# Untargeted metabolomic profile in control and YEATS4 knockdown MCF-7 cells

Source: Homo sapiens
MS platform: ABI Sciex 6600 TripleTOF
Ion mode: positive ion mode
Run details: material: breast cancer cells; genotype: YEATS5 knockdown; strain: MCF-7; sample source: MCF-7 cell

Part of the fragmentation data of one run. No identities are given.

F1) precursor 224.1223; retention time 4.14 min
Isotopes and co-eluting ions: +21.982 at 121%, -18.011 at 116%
164.1017 50, 146.0857 75, 142.0509 75, 136.0603 50, 120.0887 75, 114.0600 50, 111.0468 50, 110.0641 75, 102.0603 50, 100.9827 50, 98.9774 100, 86.0987 50, 85.0314 50, 84.0455 75, 83.0525 50, 72.0461 50, 60.0467 75, 55.0541 50

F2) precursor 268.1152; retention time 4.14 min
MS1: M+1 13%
223.9851 5, 136.0669 100, 119.0422 5, 85.0288 5, 73.0312 5, 71.9721 7, 69.0340 5, 57.0330 5

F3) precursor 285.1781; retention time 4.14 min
153.0635 100, 152.0619 49, 136.0390 7, 135.0361 5

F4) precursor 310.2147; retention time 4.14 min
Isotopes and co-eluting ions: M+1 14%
310.2181 75, 236.1430 50, 198.0795 50, 195.0256 50, 188.0665 75, 180.0665 75, 170.0526 100, 162.0594 50, 153.0618 75, 152.0619 50, 127.0811 50, 124.0465 50, 102.0915 50, 101.0632 50, 86.0961 25, 80.9489 25, 72.9603 25, 63.9064 25

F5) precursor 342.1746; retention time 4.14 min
319.1706 15, 301.1565 62, 284.1273 13, 283.1475 21, 267.0997 8, 240.9988 23, 188.0704 10, 170.0526 100, 153.0287 24, 152.0619 25, 140.0414 8, 124.0465 8, 110.9787 5, 98.9788 10, 84.9615 5, 72.9615 5, 59.0619 28, 56.9651 10

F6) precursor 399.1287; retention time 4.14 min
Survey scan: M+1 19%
399.1306 100, 358.0651 27, 319.1656 27, 301.1565 55, 286.0470 85, 284.1273 27, 270.0316 27, 268.0216 27, 256.9699 27, 250.1002 27, 229.0508 27, 227.0982 27, 187.1156 41, 184.9515 27, 170.0599 27, 155.0853 27, 98.9788 27, 52.0533 14

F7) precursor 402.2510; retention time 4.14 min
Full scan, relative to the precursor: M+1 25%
399.1278 40, 342.1413 40, 301.1540 40, 286.0399 40, 252.9866 40, 214.9580 20, 205.1010 20, 175.1000 40, 166.0881 20, 133.0948 60, 131.0694 40, 121.9858 20, 113.0431 20, 103.0394 100, 93.0851 20, 89.0631 100, 87.0441 40, 70.0677 20

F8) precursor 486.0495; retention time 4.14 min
402.1743 20, 384.9619 40, 360.1237 20, 355.1352 40, 353.1384 20, 346.0569 20, 328.0518 100, 321.1647 40, 321.0136 20, 312.9221 40, 306.0884 20, 277.0487 20, 270.0778 20, 214.9580 20, 159.9267 20, 136.8565 20, 132.1044 20, 92.9929 20

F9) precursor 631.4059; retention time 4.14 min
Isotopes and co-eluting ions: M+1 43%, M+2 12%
631.3967 100, 608.5232 6, 545.0431 6, 491.5963 6, 486.5675 6, 459.1487 5, 418.9199 5, 417.3193 5, 416.8486 5, 408.3873 5, 408.1061 5, 399.2513 6, 375.8045 6, 301.2101 6, 259.3023 6, 253.1677 6, 159.0801 6, 108.9068 6

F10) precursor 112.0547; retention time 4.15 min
112.0546 31, 102.0816 16, 95.0259 100, 70.0454 31, 69.0504 31, 68.0126 31, 67.0299 31, 62.9127 13, 58.0725 13, 52.0270 16, 50.9710 13, 47.9402 13, 46.9730 16, 46.0710 13, 43.9525 13, 43.0313 31, 42.0359 31, 40.9191 13

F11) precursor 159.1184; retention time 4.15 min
143.0812 7, 142.0677 34, 132.0850 100, 130.0657 49, 117.0587 74, 116.0513 9, 115.0572 77, 113.1119 15, 105.0722 7, 98.9788 58, 72.0831 87, 71.9543 7, 59.0609 7, 58.0682 18, 57.0585 7, 55.0551 58, 43.0184 5, 42.0341 45

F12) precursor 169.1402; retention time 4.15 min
151.0930 28, 132.0882 28, 130.0641 28, 117.0603 43, 115.0572 28, 111.0305 14, 110.0980 14, 98.9788 43, 98.0512 14, 96.0493 100, 80.0562 14, 78.0395 14, 72.0807 43, 71.9531 28, 70.0289 28, 65.0416 14, 57.0701 14, 55.0436 14
